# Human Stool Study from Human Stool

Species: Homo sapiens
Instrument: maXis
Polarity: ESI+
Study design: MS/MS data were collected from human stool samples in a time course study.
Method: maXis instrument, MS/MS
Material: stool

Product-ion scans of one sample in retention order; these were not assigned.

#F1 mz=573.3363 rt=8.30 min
108.0787 5, 136.1083 5, 145.1022 4, 146.0549 24, 146.1168 5, 147.0622 4, 148.0710 21, 149.0750 4, 155.0674 7, 162.1067 10, 168.0993 11, 180.0991 7, 193.1086 4, 202.0812 100, 203.0857 22, 219.1740 4, 269.1575 4, 281.1617 21, 283.1747 6, 313.1494 12, 315.1648 99, 316.1680 21, 317.1701 4, 323.1668 5, 325.1469 10, 327.1650 51, 328.1649 16, 341.2091 4, 446.2428 4, 448.2518 5, 449.2524 4, 513.2463 4, 563.2654 6, 564.2465 5, 571.3348 5, 573.3369 39

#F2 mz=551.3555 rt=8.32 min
120.0782 1, 121.0887 2, 122.0934 1, 124.0747 6, 126.0897 3, 134.0945 3, 135.0993 2, 136.1107 67, 137.1137 7, 138.0890 1, 166.0844 1, 180.1005 100, 181.1021 12, 182.1062 1, 259.1779 37, 260.1819 8, 299.1766 1, 300.1801 2, 301.1880 10, 302.1898 2, 303.1685 1, 305.1819 3, 426.2718 15, 427.2745 3

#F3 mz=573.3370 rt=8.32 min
136.1095 7, 146.0556 25, 147.0621 3, 148.0718 23, 151.0927 3, 162.1097 6, 166.0788 3, 168.0999 4, 180.1041 5, 185.0776 3, 189.1233 4, 202.0813 100, 203.0845 17, 269.1550 8, 281.1597 15, 282.1362 5, 282.1607 4, 283.1759 5, 284.1623 3, 290.1329 4, 313.1493 7, 314.1537 3, 315.1662 95, 316.1654 23, 317.1711 4, 323.1641 10, 324.1789 3, 325.1552 7, 327.1661 40, 328.1689 11, 448.2489 7, 449.2549 6, 555.3854 4, 571.3207 4, 571.3637 5, 573.3374 43

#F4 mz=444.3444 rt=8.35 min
91.0545 2, 105.0725 3, 107.0841 2, 109.1002 2, 124.1114 32, 125.1167 4, 135.0781 3, 136.1106 3, 142.1214 100, 142.1512 5, 143.1270 10, 144.1006 6, 147.1156 3, 149.0916 10, 149.1237 2, 150.0885 3, 151.0728 2, 162.1053 2, 163.0732 2, 163.1078 3, 166.0761 2, 168.1014 5, 175.1114 3, 175.1467 3, 180.1010 6, 187.1447 2, 189.1212 3, 191.1011 4, 231.1456 3, 238.1418 13, 238.1740 3, 239.1452 17, 240.1529 3, 251.1743 2, 253.1895 3, 444.3438 86

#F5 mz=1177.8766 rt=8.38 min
195.1358 2, 215.1770 1, 229.1934 1, 243.2087 1, 321.2552 1, 339.2658 9, 340.2694 2, 357.2798 100, 357.8965 2, 358.2807 46, 359.2832 5, 375.2875 28, 376.2903 7, 377.2927 1, 393.2970 3, 767.5776 3, 768.5811 2, 785.5898 23, 786.5922 10, 787.5935 3

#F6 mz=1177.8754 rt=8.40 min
195.1359 2, 215.1772 1, 243.2081 1, 321.2542 2, 339.2651 8, 340.2679 2, 357.2792 100, 357.8958 2, 358.2798 40, 359.2820 5, 375.2866 23, 376.2894 6, 393.2962 3, 767.5772 3, 768.5798 1, 785.5882 18, 786.5890 7, 787.5938 2

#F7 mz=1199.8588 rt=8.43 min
155.0690 3, 173.0773 1, 199.0924 1, 357.2768 2, 413.2635 37, 413.3270 1, 414.2654 11, 415.2789 100, 416.2818 32, 416.3500 1, 417.2814 4, 433.2896 15, 434.2901 4, 435.2896 1, 805.5533 3, 807.5695 18, 808.5692 8, 809.5603 2, 810.5809 1

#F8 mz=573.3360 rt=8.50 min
136.1096 4, 146.0557 13, 147.0588 2, 147.1155 2, 148.0719 26, 149.0783 3, 155.0683 5, 180.1039 4, 184.0669 4, 185.1315 2, 202.0821 98, 203.0831 10, 204.0916 2, 259.1703 2, 269.1563 3, 270.1679 2, 271.1668 2, 281.1602 12, 282.1655 5, 283.1729 9, 285.1835 2, 299.1692 2, 315.1655 100, 316.1674 14, 317.1670 3, 323.1709 4, 324.1869 2, 327.1649 56, 328.1687 11, 329.1743 2, 373.2772 2, 431.2335 2, 448.2475 4, 449.2539 2, 450.2649 2, 573.3367 27

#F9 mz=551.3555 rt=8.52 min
121.0867 1, 124.0747 2, 126.0901 3, 136.1106 28, 137.1141 2, 138.0903 1, 180.1002 100, 181.1034 13, 259.1765 14, 260.1799 2, 261.1931 2, 301.1881 2, 305.1833 6, 426.2702 4, 427.2772 1

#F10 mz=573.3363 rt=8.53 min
136.1105 6, 141.0516 4, 146.0562 12, 148.0705 37, 149.0749 4, 155.0705 3, 166.0815 5, 175.1398 3, 180.0975 3, 183.0719 3, 184.0686 5, 190.0825 3, 202.0813 100, 203.0819 10, 247.1694 3, 263.1860 3, 269.1585 4, 281.1620 12, 282.1670 5, 283.1761 5, 315.1642 95, 315.2216 5, 316.1707 17, 317.1703 4, 323.1628 5, 325.1826 3, 327.1659 39, 328.1682 5, 357.2843 5, 383.1696 3, 448.2514 7, 450.2495 3, 557.3638 3, 559.3317 3, 571.4009 3, 573.3410 26

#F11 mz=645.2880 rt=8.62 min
99.0454 19, 112.0740 25, 133.0818 10, 137.1264 13, 141.0682 11, 149.1314 10, 154.0839 11, 155.0692 10, 194.1253 8, 197.0619 10, 227.0647 29, 257.1188 14, 261.1825 9, 261.2179 11, 279.2302 9, 282.1735 9, 286.1811 12, 299.1463 9, 311.1357 14, 312.1571 27, 313.1596 26, 315.1859 11, 333.1977 9, 334.1395 100, 334.1947 12, 335.1453 36, 335.2144 39, 337.2267 43, 359.1743 32, 360.1868 10, 361.1899 10, 583.3232 9, 642.3765 9, 642.4697 10, 643.3641 21, 643.4177 12

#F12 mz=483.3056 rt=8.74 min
107.0819 11, 114.0681 11, 118.0963 10, 131.0505 10, 133.1083 14, 147.1116 16, 148.0828 9, 148.1154 12, 149.0914 42, 151.0730 22, 159.1061 14, 161.0952 11, 165.0865 17, 166.0925 25, 171.1126 10, 173.0840 11, 175.1521 10, 177.0901 10, 177.1634 9, 185.1310 15, 186.0904 11, 187.1434 9, 191.1022 17, 205.1210 14, 225.1586 10, 229.0739 12, 233.1460 10, 251.1494 10, 257.2484 9, 333.2324 41, 336.2715 10, 366.1799 11, 429.3137 14, 449.3391 10, 457.3315 12, 483.3058 100

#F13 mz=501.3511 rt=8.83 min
123.0784 11, 139.0680 7, 142.0728 9, 157.1120 8, 170.1084 9, 173.1295 11, 175.0405 7, 176.9379 10, 179.0912 7, 180.1031 8, 189.1629 7, 191.0817 9, 203.1418 8, 203.2086 7, 219.1307 8, 221.1427 7, 221.1859 10, 223.1609 10, 231.1125 7, 231.1771 10, 264.1442 7, 265.1434 8, 287.1468 11, 315.1808 8, 329.2088 8, 337.2648 8, 345.2699 8, 365.0822 10, 430.4759 7, 445.3347 7, 459.3461 9, 464.3471 8, 483.3353 8, 485.3322 9, 499.3346 21, 501.3520 100

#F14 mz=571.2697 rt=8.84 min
123.1170 8, 137.0920 12, 147.1257 8, 155.0711 11, 159.0339 11, 161.1490 10, 168.1120 8, 171.0431 10, 173.0868 10, 175.0834 9, 177.1610 8, 193.1156 8, 201.0522 100, 202.0590 29, 202.0842 11, 225.0837 11, 234.1414 8, 246.1831 12, 247.1933 10, 286.1410 76, 287.1486 25, 311.2335 8, 315.1704 8, 345.1489 8, 349.2310 34, 350.2353 8, 350.2699 9, 359.2039 9, 418.2166 9, 433.3180 10, 445.2915 10, 499.2104 8, 519.3920 8, 569.2978 18, 569.3444 11, 569.3878 20

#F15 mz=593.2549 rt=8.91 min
91.0515 22, 103.0897 17, 115.0721 23, 147.1153 26, 151.1046 20, 162.1137 21, 163.1124 24, 177.1560 22, 180.1009 66, 181.0937 16, 190.0535 21, 192.1002 26, 199.1396 21, 231.0663 16, 279.1565 23, 287.1268 27, 299.0503 38, 299.1692 22, 301.1386 19, 302.2867 19, 304.2425 16, 308.1208 72, 343.1578 17, 414.3339 17, 450.2137 20, 470.2590 21, 471.2593 24, 505.2697 17, 553.2856 23, 557.3516 20, 579.7281 18, 590.3148 19, 590.4549 18, 591.3532 42, 591.3855 65, 593.2517 100

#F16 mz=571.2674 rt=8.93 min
112.0751 50, 131.0789 18, 135.0445 22, 135.1149 19, 145.9364 18, 151.1456 18, 155.0670 38, 156.0755 19, 171.0401 26, 175.0396 26, 180.1065 20, 184.0705 40, 201.0504 100, 202.0543 37, 239.0690 18, 261.1717 19, 280.1470 17, 286.1411 98, 301.0793 24, 315.1739 17, 317.1778 17, 331.0755 19, 331.0858 20, 345.1099 19, 345.1734 18, 351.2903 22, 409.2574 17, 423.2463 18, 444.1735 59, 445.1800 22, 458.1805 32, 486.1812 39, 487.1939 23, 501.3572 17, 569.2659 24, 569.4044 19

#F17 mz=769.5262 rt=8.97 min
148.0741 16, 161.1056 10, 165.0871 12, 175.1098 11, 180.1006 11, 189.0890 12, 201.0477 10, 250.1231 11, 328.1516 37, 343.1582 10, 375.2487 13, 422.3024 13, 423.3247 22, 424.3320 12, 437.1773 13, 441.3194 11, 453.2372 11, 471.2312 10, 476.3626 14, 581.3088 10, 590.4140 100, 591.4241 52, 592.4200 15, 606.4210 10, 608.4218 53, 609.4250 20, 610.4413 11, 624.4240 11, 625.4164 11, 626.4293 20, 627.4411 11, 715.4944 15, 716.5193 14, 720.7597 10, 733.5276 11, 767.4098 12

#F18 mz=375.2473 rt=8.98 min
105.0701 23, 107.0884 12, 108.0915 13, 109.1008 21, 123.0812 12, 133.0999 22, 136.1203 12, 137.0542 13, 145.0971 16, 147.1135 26, 149.0903 20, 161.1262 21, 163.1492 24, 176.0526 15, 187.0321 12, 187.1517 22, 189.2022 15, 195.1416 12, 197.1836 13, 201.1630 17, 209.0868 13, 241.1987 13, 243.1710 18, 245.1962 13, 249.2498 12, 251.1537 29, 259.1499 16, 268.0894 12, 313.1971 14, 313.2428 12, 315.2286 15, 329.1334 13, 339.2700 15, 355.2640 18, 357.2861 24, 375.2447 100

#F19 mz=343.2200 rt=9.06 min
93.0902 9, 95.0863 9, 97.0608 9, 105.0656 9, 107.0812 17, 109.0957 16, 110.0657 8, 119.0757 8, 125.0945 8, 135.0163 8, 135.1159 16, 137.0262 8, 142.1621 10, 149.1304 8, 151.0102 8, 157.0966 8, 159.1183 10, 162.0908 9, 163.1507 8, 165.1214 8, 167.1095 9, 167.1454 9, 171.0302 8, 179.0826 8, 187.1507 13, 192.1775 9, 208.0647 9, 210.0881 9, 227.1802 8, 230.1274 8, 241.1973 9, 267.0975 8, 304.2040 8, 313.1969 8, 318.8045 8, 343.2213 100

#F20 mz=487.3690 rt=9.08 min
93.0749 4, 105.0681 4, 109.1023 4, 137.0593 4, 137.1286 4, 146.0779 4, 147.1116 4, 149.1387 5, 159.1083 5, 161.1241 4, 173.9674 4, 179.1065 4, 179.1385 5, 187.1439 11, 189.1292 5, 196.8459 4, 201.1641 5, 205.1532 4, 206.1138 4, 207.1968 4, 235.1022 4, 247.1327 5, 272.1270 4, 285.1763 6, 285.2098 5, 297.2104 7, 310.1439 4, 314.1417 5, 315.2123 4, 319.1772 4, 345.1879 4, 388.2842 4, 409.3155 5, 463.7909 4, 472.3290 6, 487.3683 100

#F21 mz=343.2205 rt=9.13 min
91.0535 7, 105.0709 9, 107.0874 11, 118.9118 8, 123.1142 8, 133.0992 8, 136.0647 9, 141.9064 9, 149.1038 8, 149.8134 10, 158.0621 8, 159.1119 7, 161.1257 8, 164.1473 8, 165.1139 9, 172.1187 9, 175.1489 8, 176.1054 7, 187.1043 10, 188.1347 8, 193.0936 7, 202.0760 8, 220.1044 7, 227.1041 8, 235.1147 8, 237.0847 8, 242.1338 8, 244.8758 8, 255.1084 8, 261.1923 8, 298.3082 8, 299.1431 8, 309.2172 8, 318.1166 8, 325.2288 7, 343.2205 100

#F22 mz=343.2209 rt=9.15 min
91.0571 8, 97.1045 7, 105.0628 7, 111.0795 8, 120.0743 7, 121.1002 10, 129.0727 8, 133.0213 7, 134.0987 8, 135.1155 7, 139.0698 7, 159.1129 6, 161.1325 14, 163.1530 10, 164.1065 7, 165.1241 8, 170.0284 8, 180.0816 8, 183.1117 8, 185.0421 7, 187.1517 7, 189.1202 8, 198.0946 8, 201.1305 7, 217.1243 9, 223.1092 7, 224.1601 7, 229.1267 7, 249.1023 7, 255.0512 7, 269.2363 7, 283.1560 9, 288.1718 7, 341.1974 8, 341.2614 10, 343.2188 100

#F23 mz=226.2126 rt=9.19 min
93.0728 4, 96.9965 4, 97.0607 4, 98.9106 4, 98.9763 6, 103.0592 3, 107.0810 5, 117.0719 6, 124.1063 3, 124.9358 3, 126.0531 5, 126.0871 3, 127.0061 3, 128.1084 4, 129.0235 3, 135.9392 3, 145.0991 3, 150.0929 3, 154.0614 4, 155.0895 4, 155.1291 3, 161.0697 3, 164.0742 4, 166.1008 4, 168.1283 3, 170.1511 100, 171.1543 12, 181.0775 3, 185.0497 3, 186.0949 3, 195.1230 4, 205.0760 3, 213.0309 3, 213.0889 4, 220.1304 3, 226.2127 44

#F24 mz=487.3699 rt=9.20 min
107.0810 4, 111.9818 5, 119.0481 4, 131.0796 4, 133.1035 4, 135.1179 8, 137.0957 6, 143.1067 5, 145.1030 9, 147.1165 9, 148.0882 5, 152.0621 5, 157.1110 5, 161.1267 5, 171.0715 5, 175.1446 6, 189.1225 5, 189.1561 6, 190.1609 5, 193.0710 5, 213.0789 5, 217.1567 5, 227.1275 6, 246.1801 5, 250.0784 5, 263.2032 5, 263.2323 4, 275.1318 5, 278.9897 5, 306.2350 5, 334.6550 5, 359.2920 5, 399.2830 5, 485.3243 6, 485.3752 6, 487.3683 100

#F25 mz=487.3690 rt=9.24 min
97.0044 9, 107.0859 12, 109.0627 9, 119.0859 9, 123.1176 8, 131.0432 9, 146.1066 9, 147.1160 20, 149.0975 12, 157.0998 13, 161.1277 19, 162.1312 9, 163.1078 13, 171.1194 9, 175.7992 11, 180.1053 10, 181.0910 11, 191.1410 13, 201.1612 11, 203.1705 9, 205.0534 9, 211.1500 11, 227.1366 9, 236.1456 8, 247.1419 8, 261.0730 8, 292.2415 9, 294.0828 9, 343.2244 9, 422.3464 9, 442.2448 9, 447.2248 9, 452.2833 9, 471.3352 11, 485.3318 12, 487.3696 100

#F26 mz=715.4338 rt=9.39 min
137.0611 11, 149.1320 14, 177.1196 12, 209.1182 13, 221.0746 13, 221.1511 12, 227.0534 20, 240.0964 11, 243.0681 21, 245.0648 12, 257.0988 24, 295.1714 10, 343.2180 19, 345.2384 18, 356.2445 10, 358.1904 12, 375.1509 22, 377.1959 100, 378.1987 33, 389.2468 14, 391.2282 25, 391.2550 15, 392.1615 13, 392.2158 17, 393.1671 64, 393.2979 16, 394.1724 25, 395.2029 48, 395.2679 10, 396.2111 25, 396.2404 13, 397.1699 10, 425.2726 11, 713.4343 35, 713.5565 11, 715.4390 15

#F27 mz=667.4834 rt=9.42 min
343.2208 51, 344.2230 13, 345.2362 100, 346.2393 26, 347.2419 5

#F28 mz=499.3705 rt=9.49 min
66.9436 4, 95.0838 5, 107.0826 4, 111.0435 4, 117.0625 5, 123.1174 5, 143.0890 5, 150.0957 3, 172.1134 4, 177.1250 6, 179.0694 6, 187.1136 4, 191.1841 4, 223.1639 5, 270.2155 4, 282.0665 4, 293.1806 4, 318.2051 4, 332.9753 4, 347.2619 4, 349.2809 4, 377.2100 4, 380.6866 3, 399.3371 3, 415.3040 4, 452.3516 5, 453.3075 4, 455.3042 4, 468.3355 4, 469.3685 11, 470.3582 5, 470.4759 4, 482.3661 4, 496.3589 4, 497.3581 18, 499.3698 100

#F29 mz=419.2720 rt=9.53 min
109.0985 26, 135.1180 51, 137.0594 94, 143.0855 29, 145.0977 22, 147.1142 21, 149.1328 19, 151.0918 19, 157.1074 19, 163.0740 25, 164.0758 35, 165.0872 27, 166.0883 24, 177.0871 100, 178.0930 32, 179.0240 18, 187.1433 29, 189.1609 23, 191.1028 59, 199.0480 19, 199.1197 19, 203.1012 25, 207.0652 22, 270.1411 25, 282.1398 21, 283.1437 21, 287.2376 22, 295.1316 19, 317.2495 24, 349.2882 21, 382.2781 20, 383.3305 22, 399.3204 24, 400.3018 36, 407.2946 20, 419.2695 54

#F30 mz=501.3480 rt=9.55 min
101.0152 9, 109.0986 9, 147.1132 9, 155.1085 10, 171.1107 9, 171.1289 10, 175.1490 12, 180.0974 10, 189.1641 9, 195.1732 9, 199.1449 11, 203.1432 8, 205.1161 12, 210.1139 11, 213.1636 10, 219.1376 9, 220.1837 8, 240.1086 9, 242.1427 8, 255.1865 10, 270.0911 9, 276.9221 10, 289.1204 8, 293.1996 9, 306.6738 9, 314.1260 10, 331.2513 14, 335.2458 11, 339.0880 9, 469.3519 14, 470.3719 10, 493.7373 9, 498.2052 10, 498.3413 19, 499.3625 69, 501.3555 100

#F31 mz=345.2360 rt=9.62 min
74.0302 8, 103.0531 9, 104.0603 8, 105.0361 19, 108.0778 8, 123.9668 8, 127.0689 9, 129.0686 9, 135.0427 25, 136.0437 16, 144.9866 7, 147.1246 8, 163.0763 11, 163.1094 9, 171.1391 8, 175.1430 8, 180.0959 11, 182.0229 7, 185.0916 8, 189.1252 8, 193.1192 8, 201.0707 9, 202.1243 9, 210.0544 9, 215.1715 8, 217.1138 8, 228.1231 8, 235.1199 8, 245.0742 8, 299.1996 9, 301.0546 13, 311.0611 8, 329.2500 7, 343.0941 8, 343.2207 14, 345.2338 100

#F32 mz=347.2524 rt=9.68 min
98.9683 11, 109.1024 14, 113.0977 11, 119.0919 10, 139.0863 11, 141.0459 10, 143.0049 13, 152.1043 12, 156.9944 12, 157.1090 11, 159.1111 12, 173.0991 15, 175.1481 11, 179.0209 12, 179.1341 24, 207.1828 13, 216.1647 12, 218.0010 13, 239.1275 11, 243.1619 12, 245.0781 11, 252.0161 11, 258.0984 11, 265.1389 12, 272.1996 10, 275.0503 11, 287.0259 11, 289.1142 11, 300.0997 11, 300.1892 13, 311.2367 11, 316.1168 14, 331.2388 12, 342.9540 11, 345.2368 91, 347.2496 100

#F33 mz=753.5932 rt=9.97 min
109.0990 4, 121.0997 4, 135.1150 8, 137.1295 3, 149.1297 15, 151.1088 3, 151.1446 4, 163.1457 13, 167.1043 3, 169.1195 4, 177.1604 8, 181.1179 5, 189.1604 3, 191.1767 5, 195.1347 14, 203.1756 6, 205.1557 3, 205.1905 3, 209.1499 8, 217.1916 4, 219.1700 3, 223.1655 6, 231.2073 3, 235.1652 5, 237.1803 4, 245.2223 6, 249.1812 10, 263.1956 10, 277.2123 5, 323.2682 13, 324.2707 3, 341.2782 21, 342.2828 6, 359.2896 100, 360.2923 28, 361.2954 4

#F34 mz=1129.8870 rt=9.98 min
135.1153 1, 149.1303 3, 151.1453 1, 163.1445 3, 169.1196 2, 177.1605 2, 181.1198 1, 191.1763 2, 195.1348 3, 205.1909 2, 209.1499 3, 217.1917 1, 223.1659 2, 231.2065 1, 235.1665 1, 237.1816 1, 245.2224 2, 249.1809 3, 263.1966 2, 277.2115 1, 323.2683 4, 324.2727 1, 341.2795 11, 342.2826 3, 359.2913 100, 360.2934 21, 361.2959 3, 699.5598 1, 735.5833 1, 753.5898 1

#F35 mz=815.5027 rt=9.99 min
133.0838 3, 147.1130 2, 155.0670 3, 175.1415 4, 177.1561 4, 180.1033 3, 199.0913 3, 203.1725 6, 213.1052 3, 222.1296 3, 293.1866 3, 324.2570 3, 341.2774 3, 359.2954 5, 399.2825 11, 399.3247 3, 400.3260 3, 407.3273 7, 416.2040 3, 425.3394 3, 439.3298 3, 441.2862 4, 441.3289 3, 443.3467 3, 444.3478 4, 456.2290 2, 481.2600 3, 487.2918 2, 491.3286 3, 533.2745 3, 603.4539 3, 724.2795 4, 795.5211 3, 812.4822 3, 813.4932 3, 815.5016 100

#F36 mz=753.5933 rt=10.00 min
109.0993 3, 121.0996 4, 135.1144 9, 137.1297 3, 149.1302 15, 151.1089 3, 151.1455 3, 163.1452 11, 167.1033 2, 169.1194 4, 177.1608 8, 181.1194 5, 189.1597 4, 191.1761 5, 195.1348 13, 203.1758 4, 205.1556 3, 205.1918 3, 209.1507 8, 217.1911 4, 219.1712 3, 223.1655 5, 231.2060 3, 235.1651 4, 237.1812 3, 245.2220 5, 249.1808 9, 263.1968 9, 277.2108 3, 323.2688 12, 324.2711 3, 341.2791 17, 342.2833 5, 359.2902 100, 360.2932 29, 361.2943 4

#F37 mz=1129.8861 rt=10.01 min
135.1148 2, 149.1301 3, 151.1460 1, 163.1448 3, 169.1193 3, 177.1608 2, 181.1200 1, 191.1758 2, 195.1349 3, 203.1759 1, 205.1919 2, 209.1499 2, 217.1919 1, 223.1654 2, 231.2065 1, 235.1655 1, 237.1807 2, 245.2219 3, 249.1805 3, 263.1964 3, 277.2120 2, 323.2691 4, 324.2714 1, 341.2795 12, 342.2822 3, 359.2916 100, 360.2933 18, 361.2956 2, 699.5627 1

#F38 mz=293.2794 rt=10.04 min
91.0529 15, 95.0474 14, 95.0840 46, 97.0669 8, 107.0828 30, 108.0824 13, 109.0983 100, 110.1041 28, 113.0578 15, 120.0913 8, 121.0983 13, 123.1144 28, 125.1269 18, 126.0960 9, 134.1090 9, 135.1146 27, 137.0096 8, 137.1296 30, 142.1310 9, 149.1292 46, 153.0637 10, 155.0968 8, 163.1442 23, 165.1582 11, 169.0934 10, 177.1634 27, 179.1760 12, 180.1842 8, 190.0419 9, 191.1794 17, 193.1872 12, 205.1867 12, 231.2287 10, 249.2176 10, 257.2343 10, 293.2779 14

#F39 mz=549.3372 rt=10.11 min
180.0987 15, 181.1019 3, 229.1657 4, 230.1689 1, 257.1616 100, 258.1629 18, 259.1675 3, 547.3477 1

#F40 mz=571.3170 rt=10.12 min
135.1176 5, 146.1015 5, 148.0705 28, 149.0159 6, 155.0699 9, 180.0963 6, 184.0674 8, 202.0810 95, 203.0839 18, 220.1272 6, 223.1610 5, 257.1670 8, 260.1291 5, 261.1061 6, 265.1220 5, 267.1359 6, 269.1114 6, 279.1441 6, 280.1399 7, 283.1692 6, 293.1915 6, 301.1369 13, 315.1623 100, 316.1667 19, 319.2271 7, 320.2177 5, 323.2519 7, 327.1635 40, 328.1636 13, 338.3301 6, 345.2311 8, 451.2675 10, 489.2990 6, 497.2861 5, 569.3196 9, 571.3187 24
